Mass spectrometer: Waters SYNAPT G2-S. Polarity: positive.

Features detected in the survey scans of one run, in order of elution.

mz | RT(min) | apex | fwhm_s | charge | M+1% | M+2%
666.343 | 9.73 | 2.7e4 | 15 | 2 | 79 | -
577.369 | 9.73 | 2.6e4 | 6 | - | - | -
645.336 | 9.73 | 2.5e4 | 34 | - | - | -
714.515 | 9.73 | 2.4e4 | 16 | 2 | 85 | -
540.283 | 9.73 | 2.2e4 | 29 | - | - | -
533.340 | 9.73 | 2.2e4 | 19 | - | - | -
679.363 | 9.73 | 2.0e4 | 30 | - | - | -
534.282 | 9.73 | 1.9e4 | 8 | - | - | -
482.751 | 9.73 | 1.9e4 | 9 | - | - | -
562.297 | 9.73 | 1.8e4 | 15 | - | - | -
606.322 | 9.73 | 1.6e4 | 8 | - | - | -
883.567 | 9.75 | 3.5e4 | 9 | - | - | -
601.308 | 9.75 | 3.4e4 | 24 | - | - | -
706.505 | 9.75 | 3.2e4 | 17 | - | - | -
751.512 | 9.75 | 2.4e4 | 11 | - | - | -
578.809 | 9.75 | 2.3e4 | 20 | - | - | -
614.826 | 9.75 | 2.2e4 | 23 | - | - | -
593.361 | 9.75 | 1.9e4 | 9 | - | - | -
534.263 | 9.77 | 6.5e4 | 35 | 1 | 29 | -
1134.592 | 9.77 | 3.1e4 | 31 | - | - | -
592.814 | 9.77 | 2.9e4 | 30 | - | - | -
504.244 | 9.77 | 2.6e4 | 28 | - | - | -
452.232 | 9.77 | 2.5e4 | 31 | - | - | -
1107.574 | 9.77 | 2.3e4 | 26 | - | - | -
600.821 | 9.77 | 2.3e4 | 10 | - | - | -
767.374 | 9.77 | 2.3e4 | 27 | - | - | -
579.291 | 9.77 | 2.2e4 | 17 | - | - | -
542.267 | 9.77 | 2.2e4 | 11 | - | - | -
1091.566 | 9.77 | 2.0e4 | 28 | - | - | -
875.500 | 9.77 | 2.0e4 | 34 | - | - | -
556.276 | 9.79 | 6.7e4 | 33 | 1 | 49 | -
403.106 | 9.79 | 3.7e4 | 30 | - | - | -
1029.522 | 9.79 | 3.6e4 | 27 | - | - | -
608.805 | 9.79 | 3.4e4 | 31 | - | - | -
548.270 | 9.79 | 3.0e4 | 16 | - | - | -
526.257 | 9.79 | 2.8e4 | 30 | - | - | -
674.340 | 9.79 | 2.7e4 | 29 | - | - | -
512.752 | 9.79 | 2.6e4 | 31 | 2 | 70 | -
586.275 | 9.79 | 2.6e4 | 19 | - | - | -
652.830 | 9.79 | 2.5e4 | 18 | - | - | -
437.202 | 9.79 | 2.4e4 | 30 | - | - | -
482.232 | 9.79 | 2.3e4 | 23 | - | - | -
811.400 | 9.79 | 2.3e4 | 28 | - | - | -
855.425 | 9.79 | 2.3e4 | 29 | - | - | -
996.590 | 9.79 | 2.0e4 | 30 | - | - | -
909.544 | 9.79 | 2.0e4 | 23 | - | - | -
482.301 | 9.79 | 1.9e4 | 16 | - | - | -
658.895 | 9.79 | 1.7e4 | 5 | - | - | -
794.558 | 9.81 | 2.4e4 | 8 | - | - | -
980.580 | 9.81 | 2.1e4 | 25 | - | - | -
876.512 | 9.81 | 2.1e4 | 32 | - | - | -
782.499 | 9.83 | 4.1e4 | 14 | - | - | -
765.521 | 9.83 | 4.1e4 | 6 | - | - | -
1090.603 | 9.83 | 3.1e4 | 32 | - | - | -
1031.566 | 9.83 | 1.6e4 | 9 | - | - | -
435.215 | 9.85 | 5.7e4 | 4 | - | - | -
413.204 | 9.85 | 4.2e4 | 4 | - | - | -
1117.610 | 9.85 | 3.9e4 | 33 | 1 | 63 | -
141.982 | 9.85 | 3.8e4 | 3 | - | - | -
1074.589 | 9.85 | 3.5e4 | 31 | - | - | -
501.254 | 9.85 | 3.2e4 | 5 | - | - | -
98.961 | 9.85 | 3.0e4 | 3 | - | - | -
1134.623 | 9.85 | 3.0e4 | 4 | - | - | -
465.234 | 9.85 | 3.0e4 | 4 | - | - | -
1013.551 | 9.85 | 2.8e4 | 31 | - | - | -
369.178 | 9.85 | 2.6e4 | 4 | - | - | -
449.225 | 9.85 | 2.6e4 | 4 | - | - | -
487.247 | 9.85 | 2.5e4 | 4 | - | - | -
116.971 | 9.85 | 2.5e4 | 3 | - | - | -
1161.636 | 9.85 | 2.4e4 | 5 | 1 | 71 | -
405.198 | 9.85 | 2.2e4 | 4 | - | - | -
383.186 | 9.85 | 2.1e4 | 4 | - | - | -
970.528 | 9.85 | 2.1e4 | 25 | - | - | -
1057.575 | 9.85 | 2.0e4 | 5 | - | - | -
495.097 | 9.87 | 6.6e4 | 3 | - | - | -
481.082 | 9.87 | 5.4e4 | 3 | - | - | -
465.205 | 9.87 | 4.0e4 | 5 | - | - | -
391.190 | 9.87 | 4.0e4 | 4 | - | - | -
457.229 | 9.87 | 3.6e4 | 4 | - | - | -
323.222 | 9.87 | 3.6e4 | 3 | - | - | -
351.126 | 9.87 | 3.6e4 | 5 | - | - | -
479.241 | 9.87 | 3.4e4 | 4 | - | - | -
295.191 | 9.87 | 3.2e4 | 3 | - | - | -
509.112 | 9.87 | 3.0e4 | 3 | - | - | -
523.267 | 9.87 | 2.8e4 | 4 | - | - | -
249.916 | 9.87 | 2.8e4 | 4 | - | - | -
408.166 | 9.87 | 2.0e4 | 5 | - | - | -
97.991 | 9.87 | 1.9e4 | 4 | - | - | -
567.294 | 9.87 | 1.8e4 | 3 | - | - | -
240.879 | 9.88 | 7.6e4 | 3 | - | - | -
143.996 | 9.88 | 4.3e4 | 4 | - | - | -
539.097 | 9.88 | 9.4e3 | 6 | - | - | -
471.159 | 9.90 | 2.6e4 | 4 | - | - | -
457.144 | 9.90 | 2.5e4 | 4 | - | - | -
473.156 | 9.90 | 1.8e4 | 3 | - | - | -
485.175 | 9.90 | 1.2e4 | 4 | - | - | -
475.156 | 9.90 | 1.2e4 | 4 | - | - | -
443.129 | 9.90 | 1.1e4 | 4 | - | - | -
416.118 | 9.90 | 7.8e3 | 4 | - | - | -
166.942 | 9.92 | 1.2e4 | 3 | - | - | -
668.455 | 9.92 | 8.7e3 | 4 | - | - | -
265.885 | 9.93 | 2.3e4 | 4 | - | - | -
